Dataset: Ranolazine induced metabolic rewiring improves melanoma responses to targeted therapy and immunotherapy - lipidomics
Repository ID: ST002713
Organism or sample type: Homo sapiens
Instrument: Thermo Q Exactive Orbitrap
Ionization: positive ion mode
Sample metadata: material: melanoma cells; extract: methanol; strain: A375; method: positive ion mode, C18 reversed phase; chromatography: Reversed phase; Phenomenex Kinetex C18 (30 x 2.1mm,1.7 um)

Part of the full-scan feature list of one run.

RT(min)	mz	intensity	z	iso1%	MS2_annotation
3.02	548.5406	1.3e6	-	-	Cer 36:1;O2, C36H71NO3 [M+H-H2O]+
3.02	840.6470	1.1e6	1	54
3.02	808.6654	1.0e6	1	45
3.02	798.6353	7.9e5	1	38
3.02	782.6483	7.1e5	1	55
3.02	660.5780	5.6e5	1	49
3.02	558.5094	4.0e5	-	-
3.02	625.5395	3.7e5	-	-
3.04	566.5510	1.4e6	1	45	Cer 36:1;O2, C36H71NO3 [M+H]+
3.04	972.7342	1.2e6	1	54
3.04	584.5252	8.1e5	-	-
3.04	828.6479	6.4e5	1	57
3.04	705.5610	5.3e5	-	-
3.04	866.6639	4.3e5	1	38
3.06	813.6840	2.1e7	1	51	SM 42:2;O2, C47H93N2O6P [M+H]+
3.06	721.5070	1.2e7	1	52
3.06	663.4539	1.2e7	1	44
3.06	787.6678	8.6e6	1	46
3.06	730.5745	6.2e6	1	43
3.06	774.6365	4.8e6	1	49	C44H88NO7P [M+H]+
3.06	680.4806	2.5e6	1	44
3.06	780.5901	1.1e6	1	44
3.06	781.5692	1.0e6	-	-
3.06	610.5411	5.3e5	1	49
3.06	804.5901	5.1e5	1	49
3.08	565.5671	9.0e6	1	37
3.08	623.6201	5.5e6	1	38
3.08	816.6467	4.8e6	1	45	PC 38:1, C46H90NO8P [M+H]+
3.08	842.6635	2.1e6	1	57	PC 40:2, C48H92NO8P [M+H]+
3.08	1136.8025	9.6e5	1	69
3.08	684.2034	9.5e5	-	-
3.08	850.6681	6.9e5	1	60	PC O-42:5, C50H92NO7P [M+H]+
3.08	824.6515	6.4e5	1	49
3.08	806.6050	6.2e5	1	55
3.08	756.5880	5.7e5	1	44
3.10	810.6817	8.5e6	1	49	HexCer 42:2;O2, C48H91NO8 [M+H]+
3.10	784.6661	5.1e6	-	-
3.10	801.6849	3.3e6	1	52
3.10	792.6709	1.6e6	1	53
3.10	652.6724	1.1e6	-	-
3.10	786.6744	6.4e5	-	-
3.10	767.6588	5.7e5	-	-
3.10	868.6789	5.4e5	1	61	PC 42:3, C50H94NO8P [M+H]+
3.10	827.7021	5.0e5	-	-
3.12	551.5039	6.4e6	1	38	C35H67O4+
3.12	586.5410	6.0e6	1	40	DG 32:0, C35H68O5 [M+NH4]+
3.12	612.5567	4.8e6	1	42	DG 34:1, C37H70O5 [M+NH4]+
3.12	974.7499	1.7e6	1	63
3.12	688.6095	1.3e6	1	40
3.12	653.5712	7.5e5	-	-
3.12	591.4966	4.6e5	-	-
3.12	782.6045	4.3e5	1	51
3.14	798.6819	1.8e6	-	-	HexCer 41:1;O2, C47H91NO8 [M+H]+
3.14	638.5725	1.8e6	1	47
3.14	758.6062	1.2e6	1	41
3.14	620.5983	1.1e6	1	42
3.14	339.2896	1.0e6	1	24
3.14	662.5723	9.6e5	1	48
3.14	602.5875	6.0e5	1	41
3.14	780.6699	4.6e5	1	48
3.14	776.6475	4.4e5	-	-
3.14	824.6973	3.5e5	-	-
3.16	815.6995	1.3e7	1	51
3.16	646.6139	1.4e6	-	-
3.16	628.6036	8.1e5	-	-
3.16	818.6604	5.9e5	1	41
3.16	852.6840	4.4e5	1	46	PC O-42:4, C50H94NO7P [M+H]+
3.16	600.5569	3.7e5	-	-
3.16	626.5744	3.6e5	1	42
3.16	808.6216	3.4e5	-	-
3.18	812.6978	1.3e7	-	-	HexCer 42:1;O2, C48H93NO8 [M+H]+
3.18	794.6871	2.8e6	1	57
3.18	844.6800	1.7e6	1	52	PC 40:1, C48H94NO8P [M+H]+
3.18	593.5988	1.7e6	1	38
3.18	870.6951	1.4e6	1	50
3.18	634.6144	8.1e5	1	39
3.18	834.6796	7.0e5	1	51
3.18	616.6038	3.7e5	1	55
3.21	579.5353	2.2e7	1	40	C37H71O4+
3.21	614.5725	2.0e7	1	41	DG 34:0, C37H72O5 [M+NH4]+
3.21	313.2739	5.7e6	1	20	C19H37O3+
3.21	619.5280	1.4e6	1	39
3.21	555.5355	1.1e6	1	34
3.21	597.5461	1.1e6	1	42	C37H72O5 [M+H]+
3.21	537.5228	6.4e5	-	-
3.21	655.5992	5.5e5	-	-	C39H79N2O5+
3.21	716.6407	5.3e5	1	48
3.21	573.4887	4.6e5	1	48
3.21	1443.0077	4.0e5	1	94
3.21	664.5879	3.8e5	1	44
3.21	264.2682	3.8e5	-	-
3.23	648.6295	7.8e6	1	47
3.23	630.6190	4.3e6	1	50
3.23	622.6140	3.0e6	-	-
3.23	640.5882	2.5e6	1	45
3.23	575.5044	2.0e6	1	43
3.23	604.6035	1.9e6	1	44
3.23	1445.0224	1.3e6	1	85
3.23	706.6827	9.5e5	1	48
3.23	1419.0057	7.9e5	-	-
3.23	1427.9955	4.7e5	1	92
3.23	666.6036	4.1e5	-	-
3.25	601.5200	2.0e6	1	44
3.25	846.6954	7.7e5	1	58	PC 40:0, C48H96NO8P [M+H]+
3.25	1471.0387	5.8e5	-	-
3.25	1421.0197	5.5e5	1	85
3.25	830.7018	5.1e5	-	-	PC O-40:1, C48H96NO7P [M+H]+
3.27	636.6298	1.4e6	1	43
3.27	872.7106	1.4e6	1	53	PC 42:1, C50H98NO8P [M+H]+
3.27	830.6637	1.3e6	-	-
3.27	618.6193	8.1e5	-	-	Cer 41:1;O2, C41H81NO3 [M+H-H2O]+
3.27	1473.0514	6.5e5	1	73
3.27	898.7265	4.9e5	1	58	PC 44:2, C52H100NO8P [M+H]+
3.29	607.5667	1.9e7	1	42	C39H75O4+
3.29	642.6038	1.6e7	1	42	DG 36:0, C39H76O5 [M+NH4]+
3.29	650.6451	9.6e6	1	47
3.29	341.3054	6.1e6	1	23	C21H41O3+
3.29	632.6347	5.5e6	1	46	Cer 42:1;O2, C42H83NO3 [M+H-H2O]+
3.29	577.5202	2.3e6	1	42
3.29	603.5359	1.1e6	1	41
3.29	647.5594	9.3e5	1	41
3.29	708.6978	8.8e5	-	-
3.29	1423.0367	7.8e5	1	87
3.29	625.5775	6.2e5	-	-
3.29	583.5672	6.1e5	1	35
3.29	683.6306	4.9e5	-	-	C41H83N2O5+
3.29	668.6195	4.7e5	-	-
3.36	670.6356	5.8e5	1	44
3.36	696.6512	4.4e5	-	-
3.36	900.7423	4.2e5	-	-
3.38	383.3315	7.1e5	1	29
3.40	882.7346	1.6e6	1	66
3.42	367.3365	1.4e6	1	31
3.42	698.6667	4.6e5	1	52
3.42	724.6826	3.4e5	-	-	DG 42:1, C45H86O5 [M+NH4]+
3.49	880.7178	1.0e6	1	66
3.49	792.7083	3.8e5	1	53
3.53	794.7234	2.3e6	1	54
3.55	688.6031	3.5e6	1	51
3.55	820.7391	3.0e6	1	55	TG 48:2, C51H94O6 [M+NH4]+
3.55	846.7546	2.7e6	1	61
3.55	896.7699	1.3e6	1	65
3.55	808.7387	1.1e6	1	52
3.55	870.7540	4.5e5	1	68	C53H101NNaO6+
3.57	848.7698	2.7e7	1	59	TG 50:2, C53H98O6 [M+NH4]+
3.57	714.6184	1.9e7	1	58	CE 22:6, C49H76O2 [M+NH4]+
3.57	822.7540	1.7e7	1	57
3.57	898.7849	3.0e6	1	62
3.57	872.7699	2.2e6	1	63
3.57	796.7377	1.8e6	1	53
3.57	664.6030	1.7e6	-	-	CE 18:3, C45H74O2 [M+NH4]+
3.57	834.7545	1.7e6	1	63	TG 49:2, C52H96O6 [M+NH4]+
3.57	922.7856	1.6e6	1	61
3.57	549.4880	1.5e6	1	38
3.57	860.7701	1.1e6	1	71	C54H102NO6+
3.57	948.8015	7.4e5	1	73
3.57	886.7849	6.5e5	1	72
3.57	764.5745	5.6e5	-	-
3.57	523.4724	5.0e5	-	-
3.59	716.6328	1.9e7	1	53
3.59	874.7852	1.4e7	1	60
3.59	862.7854	6.9e6	1	65
3.59	690.6181	6.8e6	1	50
3.59	900.8004	5.8e6	1	67
3.59	836.7698	4.0e6	1	60
3.59	924.8003	3.2e6	1	64
3.59	889.8022	2.3e6	-	-
3.59	742.6494	1.9e6	1	56	CE 24:6, C51H80O2 [M+NH4]+
3.59	950.8163	1.5e6	-	-
3.59	640.6033	8.5e5	-	-
3.59	575.5036	8.4e5	1	42
3.59	915.8153	7.7e5	-	-
3.59	810.7527	6.4e5	1	50
3.59	912.7997	4.7e5	1	69
3.59	563.5038	3.5e5	-	-
3.61	876.8007	5.8e7	1	63
3.61	850.7846	3.6e7	1	57
3.61	902.8164	2.2e7	1	65	TG 54:3, C57H104O6 [M+NH4]+
3.61	577.5192	4.1e6	1	41
3.61	692.6337	3.3e6	1	53	CE 20:3, C47H78O2 [M+NH4]+
3.61	666.6182	3.2e6	1	51
3.61	926.8153	3.1e6	1	61
3.61	952.8311	1.8e6	1	73
3.61	946.8790	1.2e6	1	70
3.61	551.5038	1.1e6	1	44
3.61	920.8605	8.1e5	1	73
3.61	914.8164	7.7e5	-	-
3.61	978.8471	5.5e5	1	59
3.61	881.7582	5.1e5	-	-
3.61	940.8289	3.6e5	-	-
3.61	941.8302	3.5e5	-	-
3.64	369.3516	8.3e7	1	30
3.64	890.8160	6.7e6	1	68
3.64	744.6650	5.7e6	1	57
3.64	1319.2352	4.0e6	-	-
3.64	865.8045	3.3e6	1	36
3.64	928.8310	2.8e6	1	68
3.64	917.8304	2.3e6	-	-
3.64	603.5348	1.9e6	1	43	C39H72O5 [M+H-H2O]+
3.64	916.8320	1.9e6	-	-
3.64	954.8457	1.4e6	1	70
3.64	1293.2182	1.2e6	-	-
3.64	161.1325	1.0e6	1	13	C12H17+
3.64	147.1168	8.6e5	-	-
3.64	243.2108	8.5e5	1	19	C18H27+
3.64	943.8444	7.7e5	-	-
3.64	175.1482	6.5e5	-	-	C13H19+
3.64	257.2264	6.5e5	-	-	C19H29+
3.64	808.7751	6.4e5	1	57
3.64	287.2734	6.2e5	-	-
3.64	980.8623	5.9e5	-	-
3.64	259.2421	5.2e5	-	-
3.64	215.1795	5.1e5	-	-
3.64	1291.2026	4.8e5	1	80
3.64	233.2264	4.4e5	-	-
3.64	203.1796	4.2e5	-	-
3.64	135.1169	3.7e5	-	-
3.64	591.5355	3.7e5	-	-
3.64	273.2576	3.6e5	-	-
3.64	189.1638	3.6e5	-	-
3.66	904.8317	2.5e7	1	60
3.66	668.6340	6.9e6	1	49	CE 18:1, C45H78O2 [M+NH4]+
3.66	930.8478	5.3e6	1	66
3.66	605.5507	1.3e6	1	48
3.66	956.8623	1.1e6	1	57	C61H114NO6+
3.66	945.8627	1.0e6	-	-	C59H113N2O6+
3.66	579.5358	7.1e5	1	52
3.66	383.3671	4.7e5	1	28	C28H47+
3.66	974.9096	4.0e5	1	66
3.68	932.8623	4.5e6	1	63
3.68	907.8490	2.9e6	1	28
3.68	836.8070	1.7e6	1	64
3.68	919.8499	1.5e6	-	-
3.68	918.8476	1.5e6	-	-
3.68	862.8231	9.9e5	1	51
3.68	563.5401	7.2e5	1	40
3.68	772.6967	6.2e5	1	67
3.68	944.8635	5.4e5	-	-
3.68	537.5244	5.1e5	1	37
3.68	982.8773	3.9e5	-	-
3.70	958.8791	1.9e6	1	64
3.70	984.8951	5.7e5	1	77
3.70	155.1545	3.9e5	-	-
3.70	973.8975	3.4e5	-	-
3.72	960.8941	2.1e6	1	62
3.72	986.9107	1.3e6	1	77
3.72	358.2018	6.4e5	1	30	C21H24O4 [M+NH4]+
3.72	338.3421	4.8e5	1	29	C22H44NO+
3.72	750.7110	3.9e5	-	-
3.78	169.0862	4.0e5	-	-	C9H13O3+
3.94	130.1593	1.3e6	-	-	C8H20N+
4.67	376.2123	7.2e5	1	23	C21H30NO5+
4.67	209.1175	6.3e5	1	13	C12H17O3+
4.74	394.2229	8.5e5	1	22
4.78	263.2695	2.7e6	1	14
4.78	146.1541	1.3e6	1	9	C8H20NO+
4.81	132.1385	1.4e7	1	0
4.81	249.2539	6.3e6	1	14
4.81	235.2382	5.6e6	1	13
4.81	221.2226	1.2e6	1	11
4.81	133.1418	1.1e6	-	-
